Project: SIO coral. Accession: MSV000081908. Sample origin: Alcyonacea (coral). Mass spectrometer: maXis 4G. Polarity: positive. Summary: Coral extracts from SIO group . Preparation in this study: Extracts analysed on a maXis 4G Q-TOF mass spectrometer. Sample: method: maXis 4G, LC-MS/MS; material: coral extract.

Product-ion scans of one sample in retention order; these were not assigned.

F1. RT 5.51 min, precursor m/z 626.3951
* 232.0946 (776)
* 287.1419 (561)
* 335.1152 (927)
* 551.3627 (754)
* 623.3305 (690)
* 626.3983 (9999)

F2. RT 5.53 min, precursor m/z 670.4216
* 305.1573 (1967)
* 503.7051 (2135)
* 516.2423 (1517)
* 525.1949 (1742)
* 539.2241 (2023)
* 541.2458 (1855)
* 570.2238 (1573)
* 633.2693 (1855)
* 634.2540 (2978)
* 670.4230 (9999)

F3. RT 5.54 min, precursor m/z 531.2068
* 121.0653 (543)
* 133.0802 (506)
* 135.0831 (768)
* 177.1621 (917)
* 185.0624 (655)
* 221.1339 (899)
* 244.9713 (674)
* 264.2304 (655)
* 303.1486 (1236)
* 304.1492 (1293)
* 335.1406 (712)
* 347.1284 (674)
* 377.1553 (674)
* 386.1282 (599)
* 402.2149 (936)
* 403.2171 (917)
* 404.1441 (787)
* 429.2231 (562)
* 433.1065 (506)
* 457.1715 (580)
* 487.1476 (618)
* 487.2151 (1610)
* 488.2211 (562)
* 489.2190 (992)
* 499.4367 (749)
* 515.3593 (1648)
* 516.3629 (599)
* 531.2063 (9999)

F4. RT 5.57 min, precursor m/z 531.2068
* 147.0428 (520)
* 169.1673 (546)
* 193.0262 (403)
* 212.0531 (572)
* 219.1732 (507)
* 233.1729 (494)
* 303.1539 (494)
* 341.1830 (481)
* 347.1228 (533)
* 386.1233 (741)
* 400.1997 (585)
* 402.2161 (1274)
* 403.2183 (624)
* 404.1406 (1769)
* 404.2229 (494)
* 406.1400 (741)
* 414.2171 (455)
* 415.2148 (429)
* 419.1942 (468)
* 429.2303 (1378)
* 430.2470 (338)
* 444.1622 (650)
* 487.1658 (494)
* 487.2147 (1534)
* 488.2252 (741)
* 515.3580 (338)
* 516.3624 (598)
* 531.2042 (9999)

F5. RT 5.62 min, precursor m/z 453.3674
* 95.0906 (431)
* 97.0775 (421)
* 116.0724 (347)
* 135.1181 (305)
* 143.0807 (2695)
* 144.1024 (2220)
* 145.1111 (326)
* 171.1121 (4126)
* 172.1163 (316)
* 176.1351 (421)
* 220.1176 (379)
* 321.2203 (568)
* 425.3317 (431)
* 450.2773 (274)
* 453.3672 (9999)

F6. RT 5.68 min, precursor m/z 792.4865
* 99.0359 (573)
* 109.0638 (671)
* 196.1355 (573)
* 202.1216 (491)
* 357.2422 (491)
* 403.2498 (949)
* 404.2575 (1080)
* 478.0110 (638)
* 502.3339 (1359)
* 503.3506 (720)
* 546.3289 (2127)
* 548.3358 (720)
* 549.2896 (1194)
* 550.2882 (540)
* 564.3384 (1555)
* 565.3401 (851)
* 567.3046 (933)
* 620.3470 (638)
* 635.3756 (622)
* 643.3841 (605)
* 662.3971 (785)
* 679.4050 (1097)
* 680.4044 (704)
* 682.3605 (704)
* 748.4549 (737)
* 749.4597 (524)
* 771.5021 (573)
* 792.4882 (9999)

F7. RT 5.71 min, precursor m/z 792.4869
* 285.1909 (611)
* 403.2560 (1481)
* 404.2564 (473)
* 405.2404 (305)
* 490.2654 (366)
* 502.3398 (771)
* 503.3463 (366)
* 518.3185 (359)
* 520.3458 (313)
* 524.3373 (481)
* 546.3293 (3466)
* 547.3357 (1626)
* 548.3273 (374)
* 549.2976 (496)
* 564.3409 (2732)
* 565.3463 (1260)
* 567.2980 (397)
* 623.3387 (374)
* 635.3854 (557)
* 643.3824 (298)
* 661.3882 (428)
* 679.4035 (1694)
* 680.4074 (695)
* 682.3868 (290)
* 748.4750 (542)
* 749.4647 (572)
* 789.8542 (282)
* 792.4860 (9999)

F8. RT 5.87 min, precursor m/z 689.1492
* 234.0554 (942)
* 240.0299 (3930)
* 241.0342 (897)
* 252.0312 (873)
* 298.1393 (920)
* 358.1211 (920)
* 362.9938 (1058)
* 363.0369 (1333)
* 385.2295 (851)
* 400.1540 (965)
* 408.0984 (1034)
* 436.1304 (9999)
* 436.3729 (989)
* 437.1311 (2619)
* 438.0663 (920)
* 438.1305 (4045)
* 532.2281 (965)
* 551.1238 (989)
* 551.1565 (851)
* 565.1195 (1723)
* 566.1198 (2069)
* 595.1268 (1471)
* 596.1272 (873)
* 597.1227 (1103)
* 653.1735 (4575)
* 654.1725 (1058)
* 655.1691 (2483)
* 689.1470 (9745)

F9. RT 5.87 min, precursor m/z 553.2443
* 235.1374 (523)
* 421.1997 (776)
* 441.3583 (632)
* 451.1745 (812)
* 452.2005 (433)
* 453.2284 (1516)
* 454.2293 (867)
* 465.1897 (830)
* 466.1900 (704)
* 479.1767 (433)
* 481.2527 (1029)
* 524.2037 (686)
* 525.2488 (1426)
* 526.1976 (451)
* 526.2576 (1354)
* 536.3135 (505)
* 551.2661 (975)
* 553.2445 (9999)

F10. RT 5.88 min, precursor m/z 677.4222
* 202.0855 (399)
* 285.1878 (740)
* 286.1941 (592)
* 304.1829 (444)
* 306.1994 (399)
* 347.1961 (636)
* 350.1079 (725)
* 357.2459 (680)
* 361.2365 (414)
* 385.1847 (577)
* 385.2463 (621)
* 386.2449 (710)
* 388.1742 (444)
* 403.1996 (429)
* 403.2560 (7768)
* 404.2587 (1450)
* 405.2531 (710)
* 502.3375 (932)
* 508.2809 (473)
* 518.3226 (858)
* 546.3310 (1020)
* 547.3278 (843)
* 564.3400 (1612)
* 565.3431 (592)
* 609.2229 (547)
* 677.4237 (9999)

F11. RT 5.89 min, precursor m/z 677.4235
* 202.0852 (527)
* 271.1406 (336)
* 285.1915 (936)
* 303.2018 (418)
* 304.1875 (572)
* 347.1847 (363)
* 350.1048 (654)
* 357.2488 (345)
* 385.2419 (490)
* 387.2528 (318)
* 403.2546 (9999)
* 404.2570 (1744)
* 405.2619 (627)
* 406.2144 (372)
* 440.2460 (336)
* 502.3401 (545)
* 503.3389 (381)
* 546.3287 (936)
* 547.3265 (363)
* 564.3397 (2315)
* 565.3387 (663)
* 595.2896 (363)
* 677.4224 (7865)

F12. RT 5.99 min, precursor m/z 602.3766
* 100.1109 (323)
* 120.0405 (323)
* 180.1346 (359)
* 197.0762 (493)
* 206.0749 (395)
* 224.1640 (1437)
* 230.1165 (420)
* 246.1495 (779)
* 248.1248 (2800)
* 249.1276 (602)
* 264.1558 (389)
* 320.1464 (1157)
* 362.1917 (9999)
* 363.1956 (2690)
* 364.1949 (444)
* 377.2501 (310)
* 447.2430 (310)
* 471.2729 (329)
* 489.2954 (925)
* 490.2975 (499)
* 502.3269 (487)
* 602.3754 (8686)
